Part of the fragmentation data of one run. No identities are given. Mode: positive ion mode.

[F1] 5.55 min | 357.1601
156.035; 1.000
357.157; 0.843
276.133; 0.761
293.052; 0.620
228.059; 0.610
315.160; 0.554
195.106; 0.531
131.001; 0.344
311.066; 0.338
203.020; 0.331
105.069; 0.302
158.997; 0.285
275.047; 0.252
191.142; 0.246
219.053; 0.246
228.082; 0.239
167.021; 0.236
238.059; 0.233
279.092; 0.233
200.038; 0.229
235.008; 0.229
180.094; 0.220

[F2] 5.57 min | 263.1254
131.000; 1.000
156.038; 0.575
147.027; 0.432
173.012; 0.384
149.011; 0.380
261.133; 0.312
143.000; 0.308
192.965; 0.308
237.952; 0.271
133.034; 0.267
190.013; 0.267
101.008; 0.244
203.022; 0.241
123.077; 0.229
142.078; 0.222
236.952; 0.222
97.027; 0.218
102.014; 0.218
118.075; 0.218
129.022; 0.218
245.065; 0.214
147.006; 0.211

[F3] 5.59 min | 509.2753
509.272; 1.000
335.905; 0.175
169.023; 0.162
323.185; 0.158
234.139; 0.146
333.218; 0.139
332.372; 0.133
409.175; 0.133
474.819; 0.127
104.105; 0.125
139.008; 0.123
351.223; 0.123
507.297; 0.123
251.096; 0.119
276.855; 0.119
374.166; 0.119
415.857; 0.119
295.155; 0.116
123.040; 0.114
132.101; 0.112
204.037; 0.112
206.938; 0.112

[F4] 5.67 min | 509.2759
509.270; 1.000
163.050; 0.127
324.896; 0.102
196.112; 0.092
380.287; 0.090
123.081; 0.087
409.214; 0.087
376.857; 0.086
316.195; 0.085
339.891; 0.085
192.111; 0.082
167.103; 0.079
195.091; 0.079
507.347; 0.077
135.085; 0.076
306.978; 0.076
227.058; 0.074
347.670; 0.074
359.834; 0.073
360.019; 0.073
104.105; 0.071
311.064; 0.071

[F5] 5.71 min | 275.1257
131.000; 1.000
156.036; 0.465
149.015; 0.410
147.031; 0.352
227.024; 0.279
133.100; 0.207
158.997; 0.203
191.023; 0.166
105.066; 0.162
112.991; 0.162
211.984; 0.151
98.973; 0.148
170.998; 0.142
118.030; 0.140
184.074; 0.137
111.021; 0.134
217.035; 0.128
134.991; 0.120
172.064; 0.120
161.075; 0.117
109.023; 0.115
112.024; 0.114

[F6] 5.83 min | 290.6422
184.073; 1.000
104.106; 0.790
180.959; 0.542
112.989; 0.451
162.947; 0.403
192.955; 0.275
215.960; 0.227
210.966; 0.208
231.933; 0.203
158.033; 0.200
112.017; 0.192
168.994; 0.189
135.119; 0.187
206.892; 0.171
284.933; 0.171
149.030; 0.168
159.095; 0.165
289.121; 0.165
160.043; 0.163
272.173; 0.163
216.976; 0.160
97.033; 0.155

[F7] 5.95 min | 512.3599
512.356; 1.000
104.107; 0.689
132.104; 0.328
297.176; 0.114
107.970; 0.113
332.894; 0.111
323.098; 0.106
105.074; 0.104
291.114; 0.104
111.048; 0.099
451.055; 0.099
451.296; 0.097
337.222; 0.096
135.078; 0.094
444.678; 0.094
447.271; 0.094
171.073; 0.092
285.151; 0.092
109.102; 0.090
137.025; 0.089
218.195; 0.089
193.086; 0.085

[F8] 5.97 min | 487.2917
487.286; 1.000
104.103; 0.312
287.151; 0.256
114.100; 0.253
261.021; 0.228
285.095; 0.228
271.120; 0.214
343.161; 0.204
163.117; 0.201
297.203; 0.201
472.492; 0.201
247.038; 0.194
328.184; 0.194
184.068; 0.190
424.927; 0.187
297.893; 0.180
197.072; 0.177
329.118; 0.177
132.105; 0.173
429.984; 0.166
464.772; 0.166
309.914; 0.163

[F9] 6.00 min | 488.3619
488.356; 1.000
104.106; 0.304
132.103; 0.191
328.191; 0.091
141.050; 0.086
164.053; 0.086
386.096; 0.083
281.250; 0.079
375.225; 0.078
150.099; 0.076
242.086; 0.076
311.261; 0.074
319.190; 0.074
377.120; 0.074
261.020; 0.071
387.216; 0.071
428.240; 0.070
433.275; 0.070
470.362; 0.070
258.113; 0.067
407.253; 0.067
245.082; 0.066

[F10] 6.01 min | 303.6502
184.072; 1.000
124.999; 0.987
240.101; 0.959
104.106; 0.591
198.967; 0.462
162.947; 0.453
112.991; 0.416
192.958; 0.416
237.077; 0.300
209.050; 0.288
105.113; 0.234
176.028; 0.228
257.109; 0.228
149.100; 0.225
115.054; 0.222
221.062; 0.219
136.081; 0.216
151.003; 0.216
104.998; 0.213
123.020; 0.213
178.961; 0.213
192.048; 0.213

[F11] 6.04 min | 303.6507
212.237; 1.000
240.101; 0.438
184.072; 0.384
241.103; 0.338
112.990; 0.270
124.999; 0.253
202.128; 0.210
227.109; 0.202
107.962; 0.199
212.117; 0.199
214.244; 0.193
126.033; 0.190
109.096; 0.188
267.127; 0.188
151.044; 0.182
231.103; 0.182
166.982; 0.179
158.118; 0.176
285.244; 0.176
104.103; 0.173
123.119; 0.173
136.118; 0.173

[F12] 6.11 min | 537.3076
537.304; 1.000
104.107; 0.176
431.314; 0.129
535.290; 0.129
133.105; 0.120
479.265; 0.117
373.285; 0.112
157.011; 0.108
284.974; 0.108
323.184; 0.105
517.262; 0.105
247.166; 0.103
283.152; 0.103
497.277; 0.103
427.203; 0.102
451.322; 0.102
534.251; 0.098
206.066; 0.096
249.188; 0.095
249.063; 0.093
219.104; 0.091
407.325; 0.089

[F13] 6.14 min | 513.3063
513.304; 1.000
151.076; 0.132
169.021; 0.130
189.125; 0.124
104.108; 0.122
217.235; 0.121
215.096; 0.117
163.145; 0.115
315.104; 0.115
384.086; 0.115
274.074; 0.112
298.932; 0.108
372.974; 0.108
378.049; 0.108
203.020; 0.103
321.288; 0.103
107.085; 0.101
173.136; 0.101
304.064; 0.101
280.977; 0.099
225.134; 0.097
258.047; 0.094

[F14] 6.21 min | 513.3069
513.300; 1.000
184.079; 0.114
177.004; 0.103
221.944; 0.095
411.367; 0.091
468.688; 0.091
157.046; 0.090
97.102; 0.088
275.043; 0.088
295.189; 0.086
301.870; 0.086
437.200; 0.086
341.048; 0.084
175.045; 0.083
333.119; 0.083
394.016; 0.080
204.030; 0.076
240.102; 0.075
167.080; 0.073
313.286; 0.073
457.136; 0.072
359.185; 0.071

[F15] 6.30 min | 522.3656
184.073; 1.000
236.151; 0.245
185.074; 0.086
125.008; 0.071
225.065; 0.067
117.993; 0.063
447.175; 0.063
161.130; 0.062
293.172; 0.062
327.099; 0.062
237.157; 0.061
307.191; 0.061
246.153; 0.055
370.214; 0.054
395.487; 0.054
458.213; 0.054
144.099; 0.053
167.078; 0.053
280.113; 0.053
183.879; 0.052
283.159; 0.051
333.047; 0.051

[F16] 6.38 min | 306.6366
136.930; 1.000
192.960; 0.574
172.949; 0.525
210.969; 0.448
154.941; 0.426
228.975; 0.332
213.982; 0.278
241.978; 0.253
190.974; 0.210
257.031; 0.210
233.080; 0.205
119.088; 0.199
199.157; 0.199
211.964; 0.194
261.160; 0.194
221.109; 0.191
122.108; 0.189
133.103; 0.189
91.057; 0.186
277.147; 0.178
278.995; 0.178
199.025; 0.172

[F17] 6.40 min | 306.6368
136.932; 1.000
210.969; 0.605
192.958; 0.364
211.961; 0.355
154.943; 0.338
184.072; 0.333
228.977; 0.243
229.977; 0.224
240.100; 0.202
172.952; 0.200
230.073; 0.173
254.006; 0.158
182.958; 0.149
231.089; 0.147
251.105; 0.147
261.160; 0.145
265.150; 0.145
198.962; 0.140
107.087; 0.138
215.797; 0.138
275.031; 0.138
217.150; 0.136

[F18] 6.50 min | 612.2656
507.215; 1.000
184.074; 0.252
525.234; 0.252
528.241; 0.186
395.257; 0.184
336.221; 0.167
195.066; 0.165
151.142; 0.156
299.207; 0.156
249.109; 0.153
104.115; 0.146
237.145; 0.141
438.339; 0.141
523.336; 0.139
291.114; 0.137
193.081; 0.134
372.227; 0.134
389.316; 0.130
522.512; 0.130
431.309; 0.127
225.070; 0.125
526.294; 0.125

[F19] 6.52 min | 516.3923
516.388; 1.000
132.107; 0.652
104.105; 0.636
330.954; 0.391
149.101; 0.369
315.191; 0.348
453.819; 0.348
123.039; 0.331
139.067; 0.331
122.061; 0.326
414.246; 0.320
496.034; 0.320
348.368; 0.315
248.915; 0.310
369.919; 0.304
169.093; 0.299
209.151; 0.293
404.262; 0.293
318.237; 0.288
305.213; 0.282
495.414; 0.277
513.192; 0.272

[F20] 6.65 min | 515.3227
515.318; 1.000
104.105; 0.050
375.803; 0.050
229.044; 0.047
497.294; 0.046
320.888; 0.045
305.174; 0.044
137.058; 0.044
314.803; 0.044
173.133; 0.043
421.124; 0.042
337.142; 0.040
359.173; 0.040
349.234; 0.039
248.155; 0.038
281.166; 0.038
365.194; 0.038
199.179; 0.037
354.288; 0.037
357.167; 0.036
416.201; 0.036
403.338; 0.035

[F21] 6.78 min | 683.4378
683.432; 1.000
104.102; 0.182
547.368; 0.176
184.082; 0.167
387.209; 0.158
373.235; 0.155
306.251; 0.152
462.802; 0.152
562.227; 0.152
273.936; 0.150
341.204; 0.141
374.263; 0.138
193.967; 0.135
385.167; 0.135
147.118; 0.132
335.129; 0.132
367.162; 0.132
374.232; 0.129
363.203; 0.126
371.177; 0.126
567.994; 0.126
662.254; 0.126

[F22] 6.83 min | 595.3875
595.380; 1.000
396.853; 0.163
206.091; 0.144
277.136; 0.129
237.148; 0.127
381.223; 0.125
181.078; 0.119
447.175; 0.117
366.304; 0.114
506.232; 0.114
527.112; 0.114
205.121; 0.108
389.309; 0.106
419.251; 0.104
293.254; 0.102
497.360; 0.102
433.821; 0.100
534.172; 0.100
153.130; 0.097
593.317; 0.097
283.108; 0.095
355.225; 0.095

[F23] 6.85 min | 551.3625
551.355; 1.000
184.073; 0.782
365.298; 0.220
265.103; 0.158
269.128; 0.147
355.233; 0.140
520.404; 0.138
319.112; 0.136
225.185; 0.132
292.195; 0.130
506.385; 0.125
136.054; 0.121
270.956; 0.121
163.112; 0.119
184.909; 0.117
234.121; 0.117
287.881; 0.114
401.215; 0.114
530.289; 0.114
291.237; 0.112
170.086; 0.110
222.122; 0.108

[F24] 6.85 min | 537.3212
365.303; 1.000
332.129; 0.229
511.188; 0.201
251.089; 0.198
294.848; 0.198
119.085; 0.194
370.131; 0.194
155.009; 0.182
273.264; 0.176
265.141; 0.169
191.103; 0.166
98.984; 0.163
131.099; 0.163
217.200; 0.163
363.275; 0.160
384.066; 0.160
319.222; 0.157
371.173; 0.157
437.370; 0.157
209.079; 0.154
248.209; 0.151
276.918; 0.151

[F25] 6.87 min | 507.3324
507.328; 1.000
339.203; 0.114
183.066; 0.106
155.013; 0.104
417.250; 0.101
373.228; 0.099
279.189; 0.097
291.116; 0.097
443.242; 0.097
213.006; 0.096
137.086; 0.092
446.284; 0.092
179.145; 0.087
307.090; 0.086
191.142; 0.084
221.930; 0.084
306.251; 0.084
405.260; 0.084
107.108; 0.083
247.204; 0.083
292.240; 0.083
461.129; 0.083

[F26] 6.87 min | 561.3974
561.398; 1.000
195.006; 0.461
379.052; 0.223
131.090; 0.210
181.079; 0.206
104.106; 0.203
275.166; 0.203
359.254; 0.203
127.144; 0.197
289.179; 0.197
296.124; 0.190
529.382; 0.190
220.941; 0.187
473.311; 0.187
165.052; 0.177
103.036; 0.174
109.099; 0.174
276.902; 0.171
385.050; 0.171
136.116; 0.168
270.318; 0.168
252.119; 0.165

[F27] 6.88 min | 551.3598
551.357; 1.000
184.073; 0.312
185.084; 0.261
120.091; 0.135
303.159; 0.114
321.242; 0.112
305.036; 0.109
358.169; 0.107
121.100; 0.105
412.847; 0.105
447.374; 0.105
306.860; 0.103
163.148; 0.101
413.244; 0.101
419.294; 0.101
165.090; 0.099
202.069; 0.099
235.090; 0.099
250.189; 0.099
418.878; 0.099
117.997; 0.097
252.160; 0.095

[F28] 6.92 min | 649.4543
649.447; 1.000
184.077; 0.657
453.934; 0.207
303.158; 0.201
587.346; 0.201
647.397; 0.201
104.107; 0.198
226.958; 0.195
338.715; 0.185
375.252; 0.179
363.700; 0.167
273.110; 0.158
341.159; 0.158
564.399; 0.158
279.135; 0.155
506.363; 0.149
606.753; 0.146
367.105; 0.143
364.216; 0.140
490.792; 0.140
163.079; 0.137
344.154; 0.137

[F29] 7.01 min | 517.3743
517.370; 1.000
515.349; 0.144
138.043; 0.105
410.021; 0.100
211.092; 0.095
361.188; 0.095
197.084; 0.092
457.273; 0.089
181.159; 0.086
257.043; 0.086
431.326; 0.086
274.888; 0.082
319.247; 0.081
355.161; 0.081
457.333; 0.079
469.116; 0.079
205.124; 0.074
372.209; 0.074
443.236; 0.074
233.053; 0.073
474.311; 0.071
360.186; 0.066

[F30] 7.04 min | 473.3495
199.094; 1.000
186.085; 0.915
171.094; 0.871
165.067; 0.857
329.891; 0.857
456.205; 0.800
431.255; 0.786
457.310; 0.786
315.895; 0.772
373.118; 0.757
471.285; 0.757
393.233; 0.743
209.079; 0.714
299.079; 0.686
398.925; 0.686
168.103; 0.672
231.061; 0.672
439.268; 0.657
214.162; 0.643
315.000; 0.643
332.157; 0.614
208.064; 0.571

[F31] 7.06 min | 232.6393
184.093; 1.000
193.097; 0.654
166.083; 0.309
167.044; 0.202
175.084; 0.199
123.081; 0.181
171.037; 0.178
171.959; 0.175
109.069; 0.173
124.992; 0.167
158.013; 0.165
160.096; 0.154
125.016; 0.152
110.977; 0.149
158.927; 0.141
135.082; 0.134
156.095; 0.134
202.057; 0.134
217.079; 0.134
185.044; 0.131
221.126; 0.123
111.977; 0.115

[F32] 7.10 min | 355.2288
146.098; 1.000
157.100; 0.813
145.105; 0.675
312.914; 0.675
119.086; 0.618
134.095; 0.610
338.353; 0.610
175.119; 0.585
173.133; 0.577
139.032; 0.528
122.096; 0.521
212.924; 0.521
243.209; 0.521
223.150; 0.512
201.133; 0.496
105.001; 0.488
262.194; 0.488
117.069; 0.471
183.120; 0.471
120.086; 0.463
216.139; 0.463
161.143; 0.455

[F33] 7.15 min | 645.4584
104.108; 1.000
132.102; 0.317
297.241; 0.313
133.117; 0.284
584.454; 0.269
383.184; 0.265
417.160; 0.265
293.134; 0.250
311.145; 0.250
439.811; 0.250
309.165; 0.245
476.815; 0.240
456.792; 0.231
555.169; 0.231
355.225; 0.221
500.472; 0.207
534.200; 0.207
584.358; 0.207
289.923; 0.197
385.209; 0.192
248.042; 0.178
505.010; 0.178

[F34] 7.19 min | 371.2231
245.114; 1.000
213.123; 0.423
164.996; 0.224
109.107; 0.218
189.060; 0.211
145.107; 0.202
159.121; 0.202
119.085; 0.199
239.185; 0.196
298.220; 0.192
318.931; 0.192
333.855; 0.189
203.106; 0.186
191.104; 0.180
105.067; 0.177
121.105; 0.173
163.087; 0.173
246.117; 0.164
246.991; 0.164
259.064; 0.161
135.083; 0.155
141.068; 0.155

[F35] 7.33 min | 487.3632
487.359; 1.000
367.196; 0.769
403.281; 0.571
353.216; 0.343
368.197; 0.300
154.953; 0.267
121.067; 0.241
327.005; 0.241
104.107; 0.214
238.950; 0.188
386.190; 0.185
109.061; 0.182
310.958; 0.178
430.239; 0.178
367.271; 0.172
471.320; 0.172
277.093; 0.168
303.026; 0.168
163.071; 0.165
331.186; 0.165
360.155; 0.162
249.109; 0.158

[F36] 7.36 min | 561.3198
195.001; 1.000
367.318; 0.700
255.126; 0.173
396.886; 0.148
337.171; 0.144
369.314; 0.137
277.140; 0.135
474.814; 0.135
139.111; 0.132
305.909; 0.132
151.145; 0.130
224.090; 0.128
197.008; 0.126
289.053; 0.126
226.959; 0.119
251.127; 0.117
308.931; 0.117
150.128; 0.112
220.952; 0.110
543.300; 0.108
144.144; 0.105
228.058; 0.105

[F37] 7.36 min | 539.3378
367.317; 1.000
368.321; 0.557
342.027; 0.169
395.971; 0.158
339.144; 0.147
305.178; 0.140
119.009; 0.138
399.201; 0.138
460.347; 0.134
230.907; 0.125
221.077; 0.123
537.453; 0.123
121.100; 0.121
123.119; 0.121
251.241; 0.121
132.984; 0.118
194.200; 0.118
303.162; 0.118
536.364; 0.118
498.165; 0.116
219.204; 0.114
95.085; 0.112

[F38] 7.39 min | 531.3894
531.389; 1.000
287.162; 0.093
345.858; 0.090
150.123; 0.088
402.843; 0.087
277.150; 0.083
375.248; 0.083
314.913; 0.082
356.212; 0.082
171.081; 0.080
192.070; 0.080
419.904; 0.080
215.107; 0.079
363.172; 0.079
331.295; 0.077
406.233; 0.077
371.890; 0.075
474.380; 0.074
170.093; 0.072
358.858; 0.072
255.132; 0.071
529.363; 0.071

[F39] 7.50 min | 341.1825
341.178; 1.000
183.034; 0.312
119.017; 0.282
107.086; 0.263
111.984; 0.240
223.062; 0.210
137.028; 0.198
205.052; 0.198
166.032; 0.185
204.046; 0.183
263.099; 0.161
91.064; 0.140
110.973; 0.134
147.115; 0.134
185.137; 0.134
211.096; 0.134
121.100; 0.132
131.088; 0.132
163.041; 0.132
202.055; 0.132
197.048; 0.130
212.060; 0.130

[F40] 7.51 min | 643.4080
341.181; 1.000
342.184; 0.270
359.186; 0.101
360.196; 0.074
343.203; 0.051
325.202; 0.048
271.101; 0.045
213.110; 0.043
510.303; 0.042
343.194; 0.041
576.186; 0.041

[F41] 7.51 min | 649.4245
347.196; 1.000
348.198; 0.436
345.179; 0.138
575.307; 0.108
325.195; 0.104
635.340; 0.094
284.927; 0.074
409.244; 0.072
377.194; 0.061
107.964; 0.059
261.170; 0.059
341.226; 0.059
343.177; 0.059
130.096; 0.057
184.072; 0.057
224.147; 0.055
338.280; 0.055
295.156; 0.054
557.304; 0.054
109.099; 0.053
185.077; 0.053
326.212; 0.053

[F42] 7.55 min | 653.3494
653.344; 1.000
635.330; 0.297
575.316; 0.255
593.317; 0.250
636.336; 0.198
531.324; 0.153
609.354; 0.099
576.310; 0.094
558.319; 0.089
557.301; 0.089
549.337; 0.087
610.369; 0.075
591.338; 0.074
489.307; 0.070
577.328; 0.067
538.274; 0.062
554.312; 0.060
137.067; 0.059
594.322; 0.058
612.487; 0.056
175.145; 0.054
594.356; 0.054

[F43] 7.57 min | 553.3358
211.146; 1.000
145.100; 0.515
553.337; 0.404
194.104; 0.378
147.078; 0.371
157.104; 0.362
212.155; 0.362
175.074; 0.348
384.194; 0.339
383.192; 0.336
221.128; 0.320
223.149; 0.320
291.212; 0.315
171.117; 0.309
224.153; 0.304
199.161; 0.302
215.106; 0.299
185.137; 0.292
197.133; 0.292
235.145; 0.292
121.062; 0.288
163.040; 0.274

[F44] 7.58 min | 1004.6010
373.234; 1.000
215.141; 0.636
374.241; 0.473
245.113; 0.451
355.227; 0.430
356.225; 0.336
164.082; 0.264
193.083; 0.224
877.865; 0.212
234.114; 0.188
165.085; 0.176
246.111; 0.176
811.245; 0.173
181.083; 0.164
182.081; 0.164
555.259; 0.164
215.104; 0.161
307.250; 0.158
375.283; 0.158
375.182; 0.155
377.159; 0.155
685.276; 0.155

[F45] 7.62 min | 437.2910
403.281; 1.000
349.196; 0.784
404.284; 0.185
160.979; 0.167
199.126; 0.167
111.118; 0.159
376.282; 0.159
185.139; 0.152
370.924; 0.152
179.102; 0.144
263.167; 0.144
188.988; 0.141
218.945; 0.141
261.154; 0.141
351.200; 0.134
124.983; 0.126
221.118; 0.126
385.268; 0.126
266.279; 0.123
350.194; 0.123
347.214; 0.121
377.290; 0.121

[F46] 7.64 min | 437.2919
403.283; 1.000
404.289; 0.425
349.198; 0.279
435.329; 0.198
109.105; 0.185
332.242; 0.185
251.077; 0.160
111.043; 0.154
300.973; 0.154
435.269; 0.154
350.201; 0.152
292.169; 0.147
355.136; 0.142
421.289; 0.142
175.114; 0.139
405.208; 0.137
150.063; 0.134
243.135; 0.132
107.967; 0.129
344.850; 0.129
350.233; 0.129
253.134; 0.124

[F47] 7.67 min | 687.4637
355.224; 1.000
356.226; 0.389
184.078; 0.206
357.232; 0.110
267.128; 0.092
178.015; 0.087
461.322; 0.078
358.237; 0.077
378.326; 0.076
104.104; 0.067
185.072; 0.065
300.104; 0.065
330.178; 0.065
375.257; 0.065
99.041; 0.063
645.250; 0.061
445.823; 0.058
614.337; 0.058
445.365; 0.057
305.927; 0.056
355.410; 0.054
333.266; 0.053

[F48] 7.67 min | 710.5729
378.337; 1.000
355.224; 0.711
379.233; 0.375
356.228; 0.261
379.337; 0.245
708.727; 0.134
184.077; 0.125
552.245; 0.121
366.854; 0.119
645.766; 0.117
357.238; 0.113
354.226; 0.109
548.818; 0.096
375.288; 0.094
308.914; 0.092
243.948; 0.088
483.165; 0.088
577.229; 0.088
379.134; 0.084
680.899; 0.084
381.245; 0.082
441.296; 0.082

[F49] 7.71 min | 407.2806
407.278; 1.000
295.152; 0.388
281.174; 0.154
296.153; 0.108
373.199; 0.088
160.119; 0.083
282.185; 0.082
107.958; 0.078
313.209; 0.076
253.076; 0.075
405.227; 0.075
162.941; 0.073
228.184; 0.073
143.087; 0.070
151.130; 0.070
329.197; 0.067
197.050; 0.066
386.206; 0.066
109.101; 0.065
165.958; 0.065
184.074; 0.065
290.917; 0.065

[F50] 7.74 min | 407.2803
407.275; 1.000
295.152; 0.500
281.172; 0.319
104.113; 0.186
129.072; 0.166
405.255; 0.161
157.091; 0.153
393.278; 0.151
181.119; 0.148
243.963; 0.141
261.218; 0.141
184.906; 0.136
149.020; 0.131
163.147; 0.131
169.046; 0.128
109.100; 0.126
381.247; 0.126
184.073; 0.123
282.172; 0.123
107.046; 0.121
351.141; 0.121
165.093; 0.111

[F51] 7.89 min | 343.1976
343.194; 1.000
119.018; 0.350
211.064; 0.326
245.090; 0.246
139.008; 0.220
301.190; 0.220
95.106; 0.214
97.967; 0.205
205.049; 0.205
133.063; 0.193
165.032; 0.190
146.992; 0.187
197.084; 0.181
341.288; 0.178
193.054; 0.175
123.013; 0.169
136.989; 0.169
237.155; 0.169
135.115; 0.166
215.108; 0.166
243.209; 0.166
267.167; 0.166

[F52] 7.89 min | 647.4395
343.194; 1.000
344.198; 0.355
361.205; 0.265
362.209; 0.135
345.208; 0.074
553.329; 0.041

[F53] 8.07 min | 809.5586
429.258; 1.000
403.281; 0.460
427.244; 0.303
430.268; 0.243
404.281; 0.143
428.244; 0.112
386.273; 0.109
217.937; 0.106
432.278; 0.083
516.082; 0.082
104.108; 0.079
526.588; 0.077
385.271; 0.076
311.954; 0.074
557.396; 0.073
452.321; 0.070
588.741; 0.070
619.799; 0.070
747.696; 0.070
299.018; 0.067
407.306; 0.067
209.079; 0.065

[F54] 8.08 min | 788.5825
407.275; 1.000
403.284; 0.757
404.292; 0.499
408.286; 0.338
407.153; 0.209
406.314; 0.175
158.965; 0.172
385.194; 0.172
409.260; 0.169
520.255; 0.160
556.362; 0.160
132.986; 0.154
407.197; 0.154
430.856; 0.154
430.256; 0.151
405.285; 0.141
493.176; 0.141
360.190; 0.138
381.236; 0.135
410.308; 0.135
732.504; 0.135
226.960; 0.132

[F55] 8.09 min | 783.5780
403.282; 1.000
404.279; 0.571
407.277; 0.201
385.270; 0.170
445.872; 0.146
433.118; 0.141
226.953; 0.127
567.808; 0.125
427.239; 0.122
768.246; 0.122
184.070; 0.120
692.794; 0.120
218.939; 0.115
405.287; 0.115
403.195; 0.113
719.131; 0.113
352.896; 0.110
197.078; 0.108
546.761; 0.108
611.054; 0.106
580.823; 0.101
612.358; 0.101

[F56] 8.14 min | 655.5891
339.284; 1.000
340.279; 0.274
384.265; 0.216
171.099; 0.189
107.968; 0.171
453.179; 0.171
341.324; 0.165
271.117; 0.162
513.260; 0.162
314.168; 0.159
652.487; 0.159
207.135; 0.156
341.298; 0.152
270.884; 0.149
419.284; 0.149
499.182; 0.143
278.145; 0.140
350.880; 0.140
376.904; 0.140
357.246; 0.137
651.592; 0.137
496.819; 0.134

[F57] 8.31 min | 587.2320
587.228; 1.000
527.210; 0.187
528.193; 0.160
569.188; 0.136
511.221; 0.102
161.097; 0.094
141.097; 0.091
322.247; 0.089
324.215; 0.088
307.934; 0.085
585.258; 0.085
108.961; 0.083
564.114; 0.081
567.338; 0.081
123.042; 0.079
233.153; 0.078
531.361; 0.078
500.245; 0.075
483.208; 0.072
317.177; 0.070
359.242; 0.069
529.491; 0.069

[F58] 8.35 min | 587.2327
587.224; 1.000
512.201; 0.155
543.247; 0.138
544.240; 0.098
343.168; 0.086
459.855; 0.082
525.226; 0.076
528.224; 0.076
483.219; 0.075
484.218; 0.070
511.215; 0.070
466.880; 0.068
184.076; 0.066
510.211; 0.065
527.221; 0.063
529.229; 0.062
472.790; 0.060
499.297; 0.059
520.312; 0.059
258.113; 0.058
347.135; 0.058
253.922; 0.056

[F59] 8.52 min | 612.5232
612.517; 1.000
297.207; 0.340
298.210; 0.174
239.235; 0.150
196.176; 0.145
123.046; 0.133
253.105; 0.127
552.346; 0.117
177.166; 0.115
267.179; 0.109
97.104; 0.107
195.180; 0.107
240.246; 0.107
252.169; 0.105
298.877; 0.104
610.271; 0.104
111.116; 0.102
121.100; 0.100
481.848; 0.090
123.121; 0.088
257.246; 0.084
610.506; 0.080

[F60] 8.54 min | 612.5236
177.165; 1.000
297.205; 0.797
155.181; 0.486
544.227; 0.478
135.005; 0.449
336.181; 0.449
123.117; 0.435
136.081; 0.413
449.792; 0.413
165.051; 0.384
241.127; 0.384
465.170; 0.384
298.208; 0.370
267.120; 0.348
358.152; 0.341
333.155; 0.333
153.162; 0.312
325.162; 0.312
497.320; 0.312
522.862; 0.312
257.253; 0.297
305.198; 0.297

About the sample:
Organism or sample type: Acropora yongei
MS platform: maXis
Study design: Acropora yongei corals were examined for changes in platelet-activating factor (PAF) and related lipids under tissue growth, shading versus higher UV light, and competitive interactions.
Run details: extract: 70% methanol; method: C18 UPLC, positive ESI, maXis Q-TOF; material: coral tissue extract
Title: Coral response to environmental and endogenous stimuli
